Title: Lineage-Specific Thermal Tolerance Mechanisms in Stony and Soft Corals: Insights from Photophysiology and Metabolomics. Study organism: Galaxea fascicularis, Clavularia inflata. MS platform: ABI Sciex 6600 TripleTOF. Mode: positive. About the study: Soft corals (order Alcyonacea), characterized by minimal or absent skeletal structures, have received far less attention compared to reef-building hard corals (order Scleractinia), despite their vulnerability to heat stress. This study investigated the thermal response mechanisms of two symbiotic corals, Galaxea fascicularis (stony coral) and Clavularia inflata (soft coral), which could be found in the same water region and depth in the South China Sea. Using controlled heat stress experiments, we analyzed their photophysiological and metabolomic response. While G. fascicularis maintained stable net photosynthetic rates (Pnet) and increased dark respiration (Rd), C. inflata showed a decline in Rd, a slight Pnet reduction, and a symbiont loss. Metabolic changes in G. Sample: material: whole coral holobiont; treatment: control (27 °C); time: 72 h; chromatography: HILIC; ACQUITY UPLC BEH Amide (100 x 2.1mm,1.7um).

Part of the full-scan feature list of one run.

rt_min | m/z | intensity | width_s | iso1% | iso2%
0.64 | 231.040 | 1.2e7 | 3 | - | -
0.64 | 539.235 | 1.2e7 | 7 | - | -
0.64 | 219.040 | 1.2e7 | 5 | - | -
0.64 | 364.150 | 1.1e7 | 8 | - | -
0.64 | 291.061 | 1.0e7 | 4 | - | -
0.64 | 503.356 | 1.0e7 | 3 | - | -
0.64 | 203.045 | 9.6e6 | 3 | - | -
0.64 | 175.050 | 9.1e6 | 6 | - | -
0.64 | 628.234 | 9.0e6 | 6 | - | -
0.64 | 293.077 | 8.9e6 | 3 | - | -
0.64 | 205.061 | 7.5e6 | 3 | - | -
0.64 | 261.087 | 7.2e6 | 9 | - | -
0.64 | 387.139 | 6.7e6 | 5 | - | -
0.64 | 105.070 | 6.6e6 | 8 | - | -
0.64 | 567.231 | 6.4e6 | 7 | - | -
0.64 | 453.150 | 6.0e6 | 3 | - | -
0.64 | 201.030 | 5.6e6 | 4 | - | -
0.64 | 122.024 | 5.5e6 | 4 | - | -
0.64 | 263.103 | 5.0e6 | 4 | - | -
0.64 | 363.228 | 4.8e6 | 8 | - | -
0.64 | 118.065 | 4.7e6 | 5 | - | -
0.64 | 95.086 | 4.5e6 | 6 | - | -
0.64 | 185.133 | 3.2e6 | 8 | - | -
0.66 | 347.258 | 1.5e7 | 3 | - | -
0.66 | 335.258 | 1.5e7 | 3 | - | -
0.66 | 342.118 | 1.4e7 | 3 | - | -
0.66 | 155.010 | 1.3e7 | 3 | - | -
0.66 | 276.108 | 1.3e7 | 5 | - | -
0.66 | 423.327 | 1.2e7 | 3 | - | -
0.66 | 154.050 | 1.2e7 | 4 | - | -
0.66 | 500.361 | 1.2e7 | 2 | - | -
0.66 | 456.335 | 1.2e7 | 3 | - | -
0.66 | 469.181 | 1.1e7 | 2 | - | -
0.66 | 424.316 | 1.0e7 | 5 | - | -
0.66 | 301.216 | 1.0e7 | 5 | - | -
0.66 | 512.188 | 9.7e6 | 3 | - | -
0.66 | 478.348 | 9.3e6 | 2 | - | -
0.66 | 285.108 | 8.9e6 | 3 | - | -
0.66 | 475.342 | 8.7e6 | 3 | - | -
0.66 | 806.584 | 8.5e6 | 3 | - | -
0.66 | 285.221 | 8.3e6 | 7 | - | -
0.66 | 91.054 | 8.0e6 | 7 | - | -
0.66 | 544.387 | 7.6e6 | 3 | - | -
0.66 | 350.135 | 7.6e6 | 5 | - | -
0.66 | 419.166 | 7.6e6 | 5 | - | -
0.66 | 205.122 | 7.6e6 | 4 | - | -
0.66 | 159.117 | 7.2e6 | 10 | - | -
0.66 | 593.277 | 7.0e6 | 3 | - | -
0.66 | 257.190 | 6.2e6 | 3 | - | -
0.66 | 267.211 | 6.2e6 | 7 | - | -
0.66 | 280.227 | 6.1e6 | 3 | - | -
0.66 | 241.195 | 6.0e6 | 3 | - | -
0.66 | 195.076 | 5.9e6 | 5 | - | -
0.66 | 378.166 | 5.8e6 | 8 | - | -
0.66 | 161.133 | 5.3e6 | 3 | - | -
0.66 | 133.101 | 5.0e6 | 4 | - | -
0.66 | 167.045 | 4.7e6 | 4 | - | -
0.66 | 145.101 | 4.0e6 | 3 | - | -
0.66 | 653.308 | 2.9e6 | 4 | - | -
0.66 | 219.174 | 2.6e6 | 10 | - | -
0.67 | 393.276 | 1.2e7 | 3 | - | -
0.67 | 126.055 | 1.1e7 | 3 | - | -
0.67 | 505.341 | 9.3e6 | 3 | - | -
0.67 | 522.375 | 8.5e6 | 3 | 75 | -
0.67 | 590.427 | 6.2e6 | 3 | - | -
0.67 | 588.414 | 5.8e6 | 3 | - | -
0.67 | 566.401 | 5.8e6 | 3 | - | -
0.67 | 610.455 | 5.6e6 | 3 | - | -
0.67 | 253.082 | 4.3e6 | 5 | - | -
0.67 | 850.610 | 3.7e6 | 3 | - | -
0.67 | 183.117 | 3.5e6 | 4 | - | -
0.67 | 575.235 | 3.4e6 | 5 | - | -
0.68 | 268.129 | 7.3e6 | 3 | - | -
0.68 | 179.045 | 6.0e6 | 3 | - | -
0.68 | 488.214 | 5.5e6 | 3 | - | -
0.69 | 572.504 | 8.9e6 | 5 | - | -
0.69 | 674.365 | 5.5e6 | 7 | 41 | -
0.69 | 73.919 | 5.5e6 | 9 | - | -
0.69 | 812.333 | 5.1e6 | 7 | - | -
0.69 | 75.476 | 5.1e6 | 9 | - | -
0.69 | 936.372 | 4.5e6 | 9 | 41 | -
0.69 | 700.292 | 3.9e6 | 6 | - | -
0.69 | 535.281 | 3.2e6 | 6 | - | -
0.69 | 799.315 | 2.5e6 | 5 | - | -
0.69 | 440.167 | 2.5e6 | 9 | - | -
0.70 | 410.233 | 8.1e6 | 7 | 25 | -
0.70 | 688.252 | 6.6e6 | 12 | - | -
0.70 | 734.557 | 6.2e6 | 6 | 50 | -
0.70 | 428.244 | 5.1e6 | 8 | - | -
0.70 | 825.341 | 4.4e6 | 9 | - | -
0.70 | 563.205 | 4.0e6 | 9 | - | -
0.70 | 649.272 | 3.8e6 | 7 | - | -
0.70 | 709.294 | 3.7e6 | 8 | - | -
0.70 | 554.493 | 3.2e6 | 5 | - | -
0.70 | 273.108 | 3.1e6 | 9 | - | -
0.70 | 922.356 | 3.1e6 | 11 | - | -
0.70 | 418.124 | 2.5e6 | 5 | - | -
0.71 | 319.150 | 1.1e7 | 7 | - | -
0.71 | 464.167 | 5.3e6 | 10 | - | -
0.71 | 321.156 | 4.6e6 | 9 | - | -
